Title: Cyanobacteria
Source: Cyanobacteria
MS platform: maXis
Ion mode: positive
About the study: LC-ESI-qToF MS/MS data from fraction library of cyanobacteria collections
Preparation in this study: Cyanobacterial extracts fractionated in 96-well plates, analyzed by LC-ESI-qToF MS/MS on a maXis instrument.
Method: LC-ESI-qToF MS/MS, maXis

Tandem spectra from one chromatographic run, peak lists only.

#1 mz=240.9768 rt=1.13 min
strong (>30%): 162.9741 180.9837
medium (5-30%): 163.9773 164.9749
weak (<5%): 152.9966 97.9976 163.0373 109.1121 128.9527 162.9484 198.9955 207.1064 147.0056 169.0172 163.9432 169.9732 143.9953 154.9896 178.9711 209.9746 217.0028 84.9612

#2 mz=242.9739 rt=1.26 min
strong (>30%): 162.9738 180.9831
medium (5-30%): 166.9932 164.9700 171.9792 241.1069 185.0002 180.8497 202.9625 148.0907 128.0016 225.1603 163.9764 155.9919 166.9686 183.0051 204.0328 198.1403 162.9226 181.9849 195.9195 198.9910

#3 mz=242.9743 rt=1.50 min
strong (>30%): 162.9738 180.9832
medium (5-30%): 241.1060 163.9789 198.9888 181.9833 147.0802 151.0236 214.0399 111.0120 177.1329 184.9823 240.9919 157.8843 178.9466 218.9918 190.9156 168.0120 182.9815 232.9646 135.1163 235.0317

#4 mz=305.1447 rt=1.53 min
strong (>30%): 223.9497 303.1885 172.0995 209.9600 226.1052 174.0974 136.9221 225.0148 142.0292 215.0019 234.9127 224.9437 271.2778 262.8960 289.7312 286.8960 227.0924 228.0967 265.0207 268.8837 301.0076 190.1683

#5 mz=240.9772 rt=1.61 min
strong (>30%): 162.9732 180.9833
medium (5-30%): 164.9694 198.9949 163.9747 182.9973 179.9598 234.0534 124.9845
weak (<5%): 223.1285 155.9722 170.9709 170.0042 134.9798 184.9544 221.9440 225.0322 158.9264 178.9280 132.9551 199.9488 111.1127

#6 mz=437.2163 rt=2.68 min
strong (>30%): 241.1029 379.1582
medium (5-30%): 388.8064 140.0502 359.1391 364.4121 284.9861 313.1049 267.1153 352.2031 396.0606 253.1119 235.0997 370.0948 392.4764 133.0837 137.0922 216.0655 214.0081 373.1448 95.0704 225.0950

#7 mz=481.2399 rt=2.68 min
strong (>30%): 245.0493 281.9255 176.9212 423.1932 383.1527 400.3457 423.9919 368.0760 415.1419 239.1781 363.0912 194.9822 225.1099 342.9865 222.1131 254.1070 223.1376 257.0533 266.1041 285.1291 341.2343 479.2133

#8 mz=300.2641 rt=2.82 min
strong (>30%): 277.0546 136.0884 220.0998 101.0011 271.0912 109.1059 257.2494 263.7282 269.0602 217.0438 178.9548 222.0212 262.1259 174.9941 133.0869 153.0261 217.1611 240.9948 282.0559 140.1403 141.1484 137.0876

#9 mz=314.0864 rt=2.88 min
strong (>30%): 270.1113 165.0688
medium (5-30%): 202.0835 189.0134 274.0383 148.0714 149.9982 237.1245 250.0781 137.0945 161.1394 193.0802 260.9671 161.0106 162.0957 167.0692 281.0539 191.0311 200.0952 105.0694 111.0456 177.0562

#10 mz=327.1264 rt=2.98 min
strong (>30%): 325.1637 249.1125
medium (5-30%): 223.0930 213.0749 289.1797 202.0856 242.1019 247.1335 250.1163 221.0734 288.1129 311.1397 287.1257 291.1935 133.0424 311.0812 102.0720 286.2843 267.1703
weak (<5%): 218.0067 242.0617 275.1698

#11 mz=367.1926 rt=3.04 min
strong (>30%): 321.1695 365.1929 289.1473 208.1071 334.1790 287.1266 176.0778 207.0974 199.0522 322.1909 157.1027 320.2054 136.9757 175.0178 186.0713 189.0969 185.0249 185.1332 307.1155 310.3501 333.2040 350.2710

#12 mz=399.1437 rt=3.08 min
strong (>30%): 284.9814 213.0728 357.0979 397.3035 295.1244 191.9897 209.0749 255.0392 296.1174 397.1920 241.0531 201.0762 131.0869 322.1779 396.2413 127.9928 360.1032 99.0831 350.0811 397.1030 217.0702 222.0094

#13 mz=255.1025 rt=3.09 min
strong (>30%): 253.1220 225.0888 195.0378 253.1478 216.0744 167.1079 189.1653 199.1153 155.1135 171.1137 148.0644 204.0929 121.0950 223.0990 226.1003 122.0957 202.0595 143.1082 181.1071 156.0319 181.1312 183.0675

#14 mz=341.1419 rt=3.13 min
strong (>30%): 339.1773
medium (5-30%): 339.2145 317.9477 263.1181 339.0917 227.0869 212.0095 243.0561 295.1375 271.0254 189.0338 125.0935 338.9438 159.0392 205.0434 222.1495 268.0260 279.1552 227.0548 253.1488 271.9731 287.1487

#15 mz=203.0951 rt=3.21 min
strong (>30%): 162.9737 180.9825 175.1580 160.9573 141.0299 162.1006 162.0620 191.0512 121.1128 129.0688 162.0195 97.9875 182.0470 135.1022 174.0840 151.9567 96.0215 130.0746 172.0758 181.0558 183.0806 187.0577

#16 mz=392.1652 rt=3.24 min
strong (>30%): 149.0247 155.0691 241.1387 297.1526 303.1782 331.1590 258.1509 203.1044 237.1465 389.2385 303.0896 255.2183 375.2433 305.1562 145.0333 315.1648 359.1839 263.0963 259.1183 282.0221 145.0981 311.1661

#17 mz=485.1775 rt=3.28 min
strong (>30%): 483.2390 213.1006 256.1032 483.2889 195.0618 381.1430 295.1140 423.0620 311.8348 372.1458 374.1103 125.8836 392.1412 482.3333 448.7210 483.3566 279.1587 411.0967 176.0011 223.1553 375.2583 198.1518

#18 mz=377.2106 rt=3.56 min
strong (>30%): 375.2117 375.2501 283.1263 135.0794 101.0017 339.0981 374.7305 284.1286 303.1524
medium (5-30%): 256.0906 322.1746 237.1388 359.1354 293.0164 283.1733 131.0505 177.0907 253.1182 301.1782 335.1735 346.1488 133.0722

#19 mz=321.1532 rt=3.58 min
strong (>30%): 162.9744 213.0893 240.9887 319.1454 319.2293 225.0911 305.1519 277.1774 201.1272 241.1012 117.0730 107.0492 245.0739 84.0027 236.0950 265.7278 172.1363 175.0705 238.1114 214.0950 252.0967 302.1451

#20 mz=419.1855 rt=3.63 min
strong (>30%): 375.2139
medium (5-30%): 376.2146 105.0693 177.0905 417.2167 377.2150 255.0880 373.1944 331.2281 279.1917 368.0298 202.7699 214.0806 410.6566 225.9884 385.1376 213.0685 161.0988 301.0765 372.1033 391.0263 327.1836

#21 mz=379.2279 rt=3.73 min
strong (>30%): 377.2301
medium (5-30%): 322.3742 259.1346 241.1210 151.0457 317.8663 377.2865 327.1443 363.1707 280.8904 149.0953 337.2022 338.6656 374.3528 377.1227 152.9645 231.1789 295.1186 332.2213 135.0839 198.1378 239.9697

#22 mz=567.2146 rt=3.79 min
strong (>30%): 321.0534 308.2254 109.0663 357.1691 462.2101 480.7043 206.1222 163.9329 227.9795 177.0509 311.1218 359.1125 464.7637 305.1306 435.1699 441.8839 384.4352 431.9418 441.1813 502.1043 530.6014 259.1057

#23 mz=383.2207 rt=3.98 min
strong (>30%): 343.1795 381.2166 156.0419 240.1326 281.1392 381.2614 303.0832 335.7021 144.0952 370.2137 137.0596 221.1118 354.9988 91.0524 215.1022 365.2345 187.0745 230.8887 287.1660 305.2456 271.1372 381.1762

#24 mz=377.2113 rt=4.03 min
strong (>30%): 375.2137 375.2555
medium (5-30%): 180.9865 321.2140 154.9895 303.1973 371.1790 308.0997 307.9286 229.2072 176.0751 175.1467 280.9105 135.0978 255.1995 297.1167 240.2966 289.1117 206.0736 333.3105 338.9074 108.0896

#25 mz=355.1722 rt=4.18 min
strong (>30%): 316.0280 140.1430 275.1998 276.0838 234.0349 303.2324 257.1909 353.1227 335.2620 321.2416 121.1038 353.2610 314.0363 304.2312 149.0970 334.0345 275.1581 148.1225 161.1320 305.2248
medium (5-30%): 119.0882 196.1178

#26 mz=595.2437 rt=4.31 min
strong (>30%): 204.0930 592.1620 555.7398 307.0636 131.0528 494.4416 546.7869 309.1803 226.9526 490.9650 241.1119 399.2103 506.0189 387.8380 574.8366 57.0050 429.3321 438.0938 533.9399 243.1031 325.9469 338.1021

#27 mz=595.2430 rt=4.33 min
strong (>30%): 226.9497 381.2734 470.4619 523.1236 576.1253 379.2049 527.2877 305.2211 223.9618 574.7360 384.1544 420.1934 500.9590 337.1109 439.9617 496.5190 487.1049 267.1570 437.1526 453.7561 501.5205 537.0713

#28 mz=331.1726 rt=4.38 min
strong (>30%): 329.2095 256.1705 246.1459 231.0311 243.1328 308.0688 311.2522 227.0013 253.0774 261.0962 292.1589 189.1573 290.9525 249.1416 251.1592 133.0747 314.2119 316.2332 111.0458 179.1308 256.0941
medium (5-30%): 102.0881

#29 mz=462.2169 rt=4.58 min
strong (>30%): 393.2563 460.2541 394.2488 133.0653 336.0486 387.2698 395.2640 378.2562 460.1761 147.1142 385.1148 90.9783 384.6814 161.0738 277.1110 183.1187 223.0663 317.0899 317.9872 378.8990 392.8849 219.0952

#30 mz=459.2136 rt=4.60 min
strong (>30%): 343.0640 413.2141 435.2325 382.2255 248.0995 412.0336 419.0009 376.1303 457.2223 226.9651 424.1682 234.0140 267.1051 241.1181 290.0500 441.7211 154.0075 457.1768 245.0774 295.9365 392.2163 426.2709
